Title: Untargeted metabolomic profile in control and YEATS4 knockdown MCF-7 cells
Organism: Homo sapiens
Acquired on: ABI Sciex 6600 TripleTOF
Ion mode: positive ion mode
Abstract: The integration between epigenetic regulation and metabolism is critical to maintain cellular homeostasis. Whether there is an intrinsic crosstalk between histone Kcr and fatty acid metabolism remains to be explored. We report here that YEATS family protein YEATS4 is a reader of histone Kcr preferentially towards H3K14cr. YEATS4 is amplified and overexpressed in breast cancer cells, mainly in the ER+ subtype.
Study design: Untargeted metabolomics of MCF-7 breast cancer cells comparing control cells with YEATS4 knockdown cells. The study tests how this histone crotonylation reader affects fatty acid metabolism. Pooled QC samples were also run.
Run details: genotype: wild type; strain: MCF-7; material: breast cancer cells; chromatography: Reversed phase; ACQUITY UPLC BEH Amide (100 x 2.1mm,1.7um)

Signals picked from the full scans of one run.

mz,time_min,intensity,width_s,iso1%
493.313,2.02,3.4e3,8,29
912.685,2.02,3.3e3,3,50
198.192,2.02,2.2e3,11,16
475.299,2.02,2.2e3,8,-
146.064,2.02,1.9e3,16,-
736.542,2.02,1.6e3,3,-
880.620,2.02,1.5e3,4,56
247.103,2.02,1.4e3,14,-
774.599,2.03,7.0e3,10,51
882.637,2.03,6.3e3,3,57
856.618,2.03,5.7e3,6,50
359.250,2.03,3.0e3,9,25
302.317,2.03,2.1e3,3,-
180.181,2.03,2.0e3,11,-
852.589,2.03,1.8e3,4,60
251.086,2.03,1.4e3,5,-
776.612,2.05,1.1e4,10,47
858.635,2.05,3.6e3,5,43
171.154,2.06,5.8e3,6,11
888.682,2.06,2.8e3,4,45
113.049,2.06,1.3e3,14,-
415.271,2.07,1.2e4,9,25
860.651,2.07,1.2e4,5,56
820.618,2.07,5.9e3,5,47
818.602,2.07,5.1e3,5,48
822.631,2.07,4.6e3,5,47
137.050,2.07,4.4e3,6,-
890.700,2.07,2.7e3,4,56
83.063,2.07,2.3e3,8,-
84.046,2.07,2.2e3,17,-
608.410,2.07,1.9e3,16,46
842.606,2.07,1.9e3,5,66
796.617,2.08,1.1e4,3,47
828.586,2.08,1.0e4,3,46
826.571,2.08,3.5e3,3,47
848.652,2.08,3.4e3,3,52
842.599,2.08,2.5e3,5,50
844.562,2.08,2.1e3,3,-
846.577,2.08,2.1e3,3,55
304.310,2.08,1.9e3,4,-
99.058,2.08,1.7e3,7,-
850.666,2.08,1.7e3,5,48
749.585,2.09,5.4e3,8,-
139.102,2.09,1.9e3,6,-
816.587,2.09,1.4e3,7,55
792.586,2.10,1.3e4,5,47
802.571,2.10,1.1e4,3,48
814.662,2.10,4.2e3,4,54
452.238,2.10,2.6e3,9,29
750.593,2.11,5.2e3,11,41
800.648,2.11,3.3e3,6,-
789.644,2.12,7.2e3,5,-
318.312,2.12,6.3e3,6,22
313.166,2.12,1.3e3,11,-
796.561,2.13,6.4e3,3,66
625.544,2.13,4.8e3,3,41
623.528,2.13,3.8e3,3,47
184.079,2.13,3.0e3,8,-
282.128,2.13,2.5e3,4,-
398.776,2.13,1.8e3,3,-
778.075,2.13,1.3e3,3,-
756.269,2.14,3.5e3,4,-
650.465,2.14,3.2e3,7,-
597.511,2.14,2.2e3,4,46
177.109,2.14,2.2e3,8,-
652.441,2.14,2.0e3,6,41
599.526,2.14,1.5e3,5,53
728.318,2.16,2.3e3,8,-
765.070,2.16,2.0e3,2,27
736.521,2.17,1.2e4,3,57
770.541,2.17,9.5e3,3,64
256.309,2.17,3.7e3,11,-
728.326,2.17,3.5e3,5,60
298.357,2.17,3.0e3,11,-
751.054,2.17,2.5e3,4,132
160.080,2.17,2.4e3,6,-
385.770,2.17,2.2e3,5,-
161.088,2.17,1.9e3,6,-
384.761,2.17,1.6e3,3,-
758.252,2.17,1.4e3,9,-
742.565,2.18,1.1e4,4,-
743.572,2.18,9.0e3,3,-
328.224,2.18,3.6e3,16,-
282.132,2.18,2.7e3,8,19
212.126,2.18,2.6e3,6,-
832.611,2.18,2.6e3,4,-
280.173,2.18,2.0e3,29,-
839.551,2.18,1.5e3,9,-
1119.846,2.18,1.4e3,4,-
712.519,2.19,4.6e3,6,48
738.043,2.19,2.2e3,3,-
211.126,2.20,1.3e4,5,-
724.521,2.20,5.6e3,4,23
648.452,2.20,2.3e3,6,-
703.387,2.20,2.2e3,4,-
811.511,2.20,1.9e3,4,-
371.755,2.20,1.9e3,5,-
532.455,2.20,1.4e3,6,-
210.085,2.20,1.3e3,28,-
503.407,2.20,1.3e3,4,-
714.535,2.21,1.2e4,4,53
722.564,2.21,4.3e3,9,71
809.626,2.21,3.4e3,5,-
622.431,2.21,2.2e3,6,37
576.528,2.21,2.1e3,4,-
663.479,2.21,1.7e3,15,-
827.494,2.21,1.6e3,4,-
846.587,2.21,1.3e3,6,-
385.287,2.22,6.2e3,4,27
132.084,2.22,3.9e3,6,16
710.502,2.22,3.6e3,6,53
547.494,2.22,3.5e3,4,58
698.500,2.22,3.5e3,5,54
575.520,2.22,3.4e3,6,-
264.095,2.22,3.0e3,5,-
191.074,2.22,2.8e3,8,-
309.137,2.22,2.3e3,10,-
579.293,2.22,1.7e3,4,-
221.100,2.22,1.7e3,18,-
118.068,2.22,1.6e3,12,-
531.441,2.22,1.6e3,4,-
686.501,2.22,1.6e3,3,-
399.361,2.22,1.5e3,9,-
240.132,2.22,1.3e3,3,-
539.297,2.22,1.3e3,5,-
263.095,2.23,8.7e3,12,-
664.519,2.23,5.3e3,4,42
698.505,2.23,3.8e3,3,49
790.589,2.23,3.0e3,4,41
557.309,2.23,3.0e3,4,39
675.464,2.23,2.9e3,5,-
510.470,2.23,2.6e3,6,47
549.507,2.23,1.8e3,4,25
204.092,2.23,1.7e3,6,-
206.096,2.23,1.7e3,41,-
88.078,2.23,1.4e3,17,-
186.228,2.24,4.5e3,3,-
158.065,2.24,3.0e3,37,-
84.046,2.24,2.6e3,15,-
166.091,2.24,2.4e3,6,-
530.439,2.24,2.0e3,5,-
538.186,2.24,1.6e3,28,-
219.103,2.24,1.3e3,19,-
650.501,2.25,1.1e4,3,38
175.092,2.25,6.1e3,36,-
662.502,2.25,5.7e3,3,-
764.571,2.25,3.3e3,3,-
235.127,2.25,3.3e3,6,-
649.448,2.25,2.4e3,9,-
173.077,2.25,1.9e3,37,-
180.094,2.25,1.7e3,5,-
273.101,2.25,1.6e3,6,-
120.084,2.25,1.5e3,15,-
265.115,2.25,1.5e3,14,-
267.100,2.25,1.4e3,20,-
130.069,2.26,1.1e4,37,13
236.086,2.26,2.8e3,10,12
802.629,2.26,1.8e3,4,48
218.100,2.27,6.7e3,19,-
244.272,2.27,6.0e3,4,17
533.306,2.27,5.9e3,4,25
511.323,2.27,4.2e3,5,27
482.437,2.27,2.2e3,7,37
146.064,2.27,2.2e3,15,-
493.312,2.27,2.1e3,5,-
113.048,2.27,1.7e3,18,-
798.595,2.27,1.7e3,8,57
127.054,2.27,1.5e3,5,-
549.279,2.27,1.4e3,4,-
475.303,2.27,1.3e3,4,-
97.042,2.27,1.3e3,15,-
502.410,2.29,8.5e3,6,35
217.114,2.29,3.4e3,53,-
132.048,2.29,2.7e3,9,-
208.053,2.29,2.5e3,7,-
266.098,2.30,1.1e4,16,11
318.313,2.30,9.2e3,4,19
774.596,2.30,4.1e3,4,47
550.372,2.30,2.0e3,9,35
776.612,2.31,7.2e3,4,41
100.078,2.31,2.4e3,17,-
456.421,2.31,1.6e3,5,33
337.287,2.31,1.3e3,5,-
454.407,2.32,7.9e3,5,33
137.050,2.32,7.3e3,5,-
472.361,2.32,4.1e3,5,34
313.284,2.32,3.7e3,3,-
305.097,2.32,2.7e3,5,14
281.110,2.32,1.8e3,16,-
258.119,2.32,1.7e3,5,-
319.315,2.32,1.3e3,8,-
748.581,2.34,8.6e3,4,45
310.213,2.34,2.9e3,26,-
474.375,2.34,1.9e3,6,36
770.559,2.34,1.6e3,4,-
257.267,2.34,1.5e3,3,-
448.360,2.35,6.6e3,5,29
311.269,2.35,5.5e3,3,-
750.593,2.35,3.2e3,5,39
524.354,2.35,2.4e3,5,29
